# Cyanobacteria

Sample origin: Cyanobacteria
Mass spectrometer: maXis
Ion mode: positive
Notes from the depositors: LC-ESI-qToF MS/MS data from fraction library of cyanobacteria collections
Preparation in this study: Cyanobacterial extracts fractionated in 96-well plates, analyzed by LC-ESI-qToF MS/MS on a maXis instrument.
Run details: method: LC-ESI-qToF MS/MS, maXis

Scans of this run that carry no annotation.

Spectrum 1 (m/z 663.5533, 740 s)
mz;I
158.9644;196
226.9520;233
327.0798;189
362.9243;238
383.1422;275
430.9073;154
439.2044;561
440.2085;226
495.2635;1000
496.2737;245
551.3256;248
607.3882;241
608.3942;143
609.3907;136

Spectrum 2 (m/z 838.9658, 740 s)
mz;I
158.9618;227
173.0773;563
173.1032;152
174.0788;251
175.1253;283
178.1377;166
226.9498;1000
291.1945;148
362.9271;387
430.9121;339
566.8871;537
634.8757;270
702.8691;572
772.4988;185

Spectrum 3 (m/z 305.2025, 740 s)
mz;I
155.0688;906
237.7559;736
273.1133;736
288.1713;1000
293.9022;792
303.1019;698
303.1405;773
303.1938;962

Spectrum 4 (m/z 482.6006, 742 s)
mz;I
201.0006;188
230.8651;204
278.9917;194
361.2621;209
380.6735;209
386.3174;194
441.4069;471
475.3475;188
479.6512;209
480.6551;1000

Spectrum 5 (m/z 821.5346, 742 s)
mz;I
161.1478;143
162.1696;66
174.9738;71
218.9680;74
227.0071;118
363.0055;95
488.4501;64
685.6027;1000
686.6075;443
686.7042;78
687.6136;170
688.6161;68
726.6326;76
819.7501;92

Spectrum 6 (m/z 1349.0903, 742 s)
mz;I
176.0839;53
227.0063;76
228.0161;72
431.0186;53
444.0544;53
563.7997;55
635.0447;52
685.6007;1000
686.6036;488
687.6129;209
688.6157;72
742.0474;58
852.5449;64
1043.0621;74

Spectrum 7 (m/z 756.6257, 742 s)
mz;I
94.0908;99
227.0051;76
495.3770;72
663.6201;83
685.6023;729
686.6103;561
687.6117;114
695.5045;59
697.5270;63
711.5540;604
712.5620;1000
713.5610;365
753.6080;98
754.6205;73

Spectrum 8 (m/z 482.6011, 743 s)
mz;I
122.1231;209
159.0088;296
295.8907;179
341.0871;230
413.2377;199
431.0255;179
442.4139;245
452.0698;199
479.3287;194
479.3984;260
480.4211;219
480.6758;1000
480.7373;240

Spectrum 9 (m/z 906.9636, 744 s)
mz;I
226.9511;1000
241.1826;146
243.1140;139
245.1002;269
246.1056;173
249.1571;170
362.9285;277
430.9139;315
498.9099;334
566.8897;188
634.8773;322
702.8607;183
770.8494;428
904.5782;151

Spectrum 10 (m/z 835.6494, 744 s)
mz;I
158.9629;186
173.0774;1000
174.1288;186
175.1220;188
226.9520;961
327.8901;125
362.9334;263
388.8539;133
430.9165;135
498.9006;255
566.8905;228
634.8759;158
685.4363;133
702.8699;341

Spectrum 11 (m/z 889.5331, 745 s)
mz;I
158.9597;174
226.9528;1000
228.1771;125
229.0736;241
229.1442;170
230.1655;118
231.0801;164
233.0853;181
327.2274;125
362.9223;116
363.7242;112
430.9095;141
687.4233;129
886.6011;114

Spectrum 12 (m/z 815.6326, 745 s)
mz;I
148.1118;94
150.1276;1000
151.1310;170
157.0885;94
158.9644;123
226.9538;183
292.1799;98
331.2827;104
362.9203;109
498.9439;102
535.4536;98
538.4834;102
685.4349;321
813.6849;132

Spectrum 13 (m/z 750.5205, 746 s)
mz;I
685.4369;38
686.4364;17
693.3521;40
694.3539;21
695.3496;24
709.3826;1000
710.3845;427
711.3809;478
712.3839;204
713.3898;32

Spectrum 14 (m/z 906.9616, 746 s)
mz;I
226.9498;1000
241.1789;130
245.1006;207
362.9238;194
365.9393;124
430.9128;180
498.8948;158
566.9150;160
634.8781;505
685.4363;193
702.8571;196
903.5690;166
904.5754;120
904.5964;237

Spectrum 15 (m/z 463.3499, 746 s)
mz;I
158.9634;686
189.0827;372
226.9490;1000
325.0700;339
326.7586;380
327.8712;364
328.0586;421
339.1080;397
362.9214;438
401.2755;355
430.9067;487
440.0625;388
460.3127;950
461.2773;339

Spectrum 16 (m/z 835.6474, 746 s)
mz;I
158.9650;255
173.0770;584
174.0815;202
226.9510;1000
362.9242;244
430.9124;432
494.5529;139
498.9055;249
566.8895;279
584.4354;141
702.8721;396
770.8696;172
771.4948;147
832.4657;119

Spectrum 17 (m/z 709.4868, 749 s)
mz;I
226.9532;154
251.0480;116
439.2036;265
495.2637;1000
496.2689;433
551.3300;632
552.3306;376
607.3929;367
608.3934;204
663.4550;762
664.4590;428
665.4628;120
705.4378;133
706.4390;121

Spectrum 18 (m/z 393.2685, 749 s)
mz;I
158.9603;1000
159.9721;578
207.0911;493
226.9505;634
254.2540;705
259.1003;564
265.1382;535
325.0628;747
391.1457;648
391.1700;578
391.2567;592
391.2969;789
